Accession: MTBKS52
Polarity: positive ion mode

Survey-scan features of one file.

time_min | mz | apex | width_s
9.51 | 236.943 | 7.1e0 | 4
9.51 | 102.513 | 5.1e0 | 3
9.51 | 303.892 | 8.8e0 | 6
9.53 | 111.521 | 1.9e1 | 22
9.53 | 114.015 | 4.1e0 | 5
9.54 | 358.809 | 3.0e0 | 5
9.55 | 158.003 | 1.5e1 | 5
9.55 | 101.506 | 5.6e0 | 4
9.56 | 112.516 | 1.1e1 | 6
9.56 | 101.067 | 1.0e1 | 6
9.56 | 100.962 | 5.1e0 | 6
9.56 | 101.042 | 3.0e0 | 9
9.56 | 114.019 | 3.0e0 | 4
9.58 | 111.517 | 1.9e1 | 6
9.59 | 143.961 | 1.9e1 | 5
9.59 | 130.010 | 1.2e1 | 16
9.59 | 110.522 | 7.1e0 | 5
9.60 | 158.003 | 1.9e1 | 9
9.60 | 154.991 | 1.7e1 | 6
9.60 | 165.983 | 9.5e0 | 3
9.60 | 144.982 | 9.1e0 | 5
9.60 | 359.799 | 3.0e0 | 2
9.61 | 111.984 | 2.1e1 | 10
9.61 | 275.205 | 9.1e0 | 5
9.62 | 102.014 | 6.1e0 | 6
9.63 | 171.995 | 1.2e1 | 5
9.63 | 228.213 | 2.0e0 | 4
9.64 | 129.952 | 4.1e0 | 6
9.64 | 102.126 | 4.1e0 | 3
9.66 | 140.953 | 7.6e0 | 4
9.66 | 149.025 | 6.1e0 | 4
9.67 | 115.965 | 2.0e1 | 6
9.68 | 241.887 | 2.2e1 | 20
9.68 | 184.992 | 2.0e1 | 4
9.68 | 100.016 | 7.1e0 | 3
9.68 | 176.971 | 5.1e0 | 4
9.69 | 125.963 | 5.1e0 | 5
9.69 | 147.940 | 4.1e0 | 4
9.70 | 112.960 | 1.4e1 | 9
9.70 | 110.517 | 7.1e0 | 4
9.71 | 117.960 | 1.0e1 | 5
9.71 | 101.511 | 4.1e0 | 3
9.72 | 303.879 | 1.0e1 | 5
9.72 | 199.990 | 9.1e0 | 3
9.72 | 139.021 | 5.1e0 | 4
9.72 | 108.020 | 3.0e0 | 6
9.72 | 115.962 | 1.8e1 | 6
9.75 | 140.996 | 1.9e1 | 3
9.76 | 110.018 | 3.8e1 | 72
9.76 | 143.958 | 1.8e1 | 4
9.76 | 169.978 | 1.8e1 | 7
9.77 | 115.966 | 2.2e1 | 9
9.77 | 165.987 | 1.0e1 | 5
9.77 | 114.969 | 7.2e0 | 4
9.78 | 153.978 | 7.4e0 | 5
9.79 | 111.520 | 2.1e1 | 17
9.79 | 153.983 | 1.1e1 | 6
9.80 | 350.246 | 3.0e0 | 6
9.82 | 139.986 | 3.0e1 | 6
9.83 | 171.998 | 1.0e1 | 7
9.83 | 144.984 | 7.1e0 | 4
9.83 | 148.962 | 3.0e0 | 4
9.83 | 187.949 | 5.1e0 | 3
9.83 | 286.888 | 3.0e0 | 3
9.84 | 596.327 | 3.0e0 | 5
9.85 | 143.959 | 2.3e1 | 11
9.85 | 156.970 | 1.4e1 | 4
9.85 | 153.995 | 8.1e0 | 5
9.85 | 124.955 | 3.0e0 | 4
9.86 | 159.971 | 1.2e1 | 10
9.86 | 174.964 | 3.0e0 | 4
9.87 | 304.907 | 4.1e0 | 3
9.87 | 110.954 | 4.1e0 | 4
9.87 | 111.944 | 2.0e0 | 4
9.88 | 110.517 | 7.0e0 | 3
9.89 | 142.996 | 5.0e0 | 6
9.89 | 204.959 | 3.0e0 | 5
9.89 | 199.988 | 8.1e0 | 5
9.90 | 275.886 | 4.1e0 | 6
9.91 | 184.984 | 2.2e1 | 6
9.91 | 130.003 | 7.1e0 | 4
9.91 | 101.970 | 2.0e0 | 3
9.92 | 113.016 | 9.1e0 | 7
9.92 | 131.972 | 4.1e0 | 4
9.92 | 103.958 | 3.0e0 | 4
9.93 | 111.522 | 2.0e1 | 6
9.93 | 101.063 | 4.7e0 | 6
9.93 | 101.005 | 4.1e0 | 5
9.94 | 183.076 | 6.5e0 | 4
9.94 | 187.962 | 5.1e0 | 4
9.94 | 111.983 | 2.3e1 | 18
9.94 | 158.001 | 1.4e1 | 5
9.95 | 154.994 | 1.9e1 | 5
9.95 | 117.930 | 5.1e0 | 7
9.95 | 182.195 | 3.0e0 | 5
9.97 | 415.212 | 2.2e1 | 6
9.97 | 126.975 | 3.0e0 | 4
10.00 | 169.980 | 1.7e1 | 6
10.00 | 119.951 | 2.0e0 | 6
10.01 | 184.987 | 2.7e1 | 8
10.02 | 159.969 | 1.4e1 | 5
10.02 | 446.256 | 1.1e1 | 4
10.02 | 153.975 | 1.0e1 | 4
10.02 | 144.994 | 7.1e0 | 7
10.04 | 101.068 | 7.1e0 | 8
10.05 | 306.892 | 4.1e0 | 5
10.05 | 111.987 | 2.0e1 | 3
10.05 | 143.955 | 1.3e1 | 3
10.05 | 176.972 | 8.1e0 | 4
10.05 | 155.974 | 3.0e0 | 6
10.06 | 115.965 | 2.5e1 | 15
10.07 | 117.931 | 8.1e0 | 3
10.08 | 199.985 | 7.1e0 | 5
10.09 | 101.010 | 8.1e0 | 4
10.11 | 258.885 | 1.1e1 | 4
10.11 | 159.966 | 1.5e1 | 5
10.11 | 140.958 | 7.4e0 | 4
10.11 | 153.020 | 2.0e0 | 5
10.12 | 143.963 | 1.8e1 | 3
10.13 | 182.978 | 1.7e1 | 3
10.13 | 223.995 | 1.0e1 | 3
10.13 | 126.958 | 7.1e0 | 3
10.14 | 139.988 | 2.6e1 | 21
10.15 | 337.238 | 1.6e1 | 3
10.15 | 366.642 | 6.1e0 | 4
10.16 | 112.515 | 1.2e1 | 7
10.16 | 571.230 | 8.1e0 | 3
10.16 | 519.172 | 2.0e0 | 4
10.16 | 111.519 | 2.4e1 | 12
10.16 | 209.191 | 3.0e0 | 6
10.18 | 699.347 | 3.3e1 | 8
10.18 | 113.515 | 4.1e0 | 4
10.18 | 107.084 | 3.0e0 | 3
10.19 | 659.361 | 3.4e1 | 4
10.19 | 158.004 | 1.8e1 | 7
10.19 | 124.955 | 3.0e0 | 3
10.20 | 368.153 | 1.6e1 | 3
10.22 | 731.274 | 2.1e1 | 7
10.22 | 453.249 | 4.1e0 | 2
10.22 | 367.149 | 2.7e1 | 7
10.22 | 366.149 | 2.0e1 | 3
10.22 | 515.337 | 9.3e0 | 5
10.22 | 829.191 | 2.0e0 | 3
10.23 | 415.208 | 1.7e1 | 3
10.23 | 700.356 | 1.0e1 | 9
10.24 | 111.432 | 2.5e0 | 4
10.25 | 337.228 | 1.2e1 | 7
10.25 | 243.884 | 1.0e1 | 3
10.25 | 282.905 | 5.9e0 | 6
10.25 | 239.884 | 3.0e0 | 4
10.26 | 346.291 | 1.6e1 | 4
10.26 | 109.516 | 5.4e0 | 4
10.27 | 100.014 | 1.0e1 | 4
10.27 | 137.979 | 5.1e0 | 5
10.27 | 406.189 | 5.1e0 | 6
10.27 | 109.016 | 3.0e0 | 3
10.27 | 143.957 | 1.9e1 | 4
10.27 | 156.992 | 1.0e1 | 4
10.27 | 102.128 | 9.1e0 | 4
10.28 | 100.510 | 2.6e1 | 8
10.28 | 153.954 | 3.0e0 | 4
10.29 | 111.522 | 2.0e1 | 6
10.29 | 140.996 | 1.5e1 | 4
10.29 | 146.983 | 4.9e0 | 4
10.29 | 358.805 | 3.0e0 | 4
10.30 | 153.136 | 3.0e0 | 5
10.31 | 261.219 | 1.0e1 | 4
10.32 | 122.971 | 2.0e0 | 4
10.33 | 139.984 | 2.9e1 | 5
10.33 | 101.507 | 1.0e1 | 3
10.33 | 253.907 | 3.0e0 | 5
10.33 | 159.967 | 1.7e1 | 4
10.33 | 243.212 | 5.1e0 | 5
10.33 | 100.950 | 2.0e0 | 3
10.34 | 172.000 | 1.0e1 | 5
10.35 | 165.985 | 8.1e0 | 4
10.35 | 146.978 | 5.1e0 | 5
10.36 | 101.068 | 8.1e0 | 3
10.36 | 366.656 | 6.7e0 | 4
10.37 | 223.996 | 7.0e0 | 7
10.37 | 114.080 | 3.0e0 | 3
10.38 | 159.963 | 1.2e1 | 6
10.38 | 111.119 | 5.1e0 | 4
10.38 | 114.013 | 4.1e0 | 4
10.38 | 153.127 | 3.0e0 | 5
10.38 | 103.957 | 3.0e0 | 6
10.38 | 114.979 | 5.1e0 | 5
10.39 | 110.519 | 7.1e0 | 4
10.39 | 406.183 | 4.1e0 | 4
10.39 | 575.287 | 3.0e0 | 6
10.40 | 354.279 | 2.7e1 | 3
10.40 | 492.290 | 1.1e1 | 4
10.40 | 163.994 | 6.1e0 | 5
10.40 | 109.022 | 4.1e0 | 4
10.40 | 110.956 | 2.0e0 | 5
10.41 | 450.250 | 3.0e0 | 5
10.41 | 121.094 | 3.0e0 | 7
10.42 | 115.965 | 2.0e1 | 5
10.42 | 154.987 | 1.9e1 | 8
10.42 | 113.017 | 1.2e1 | 3
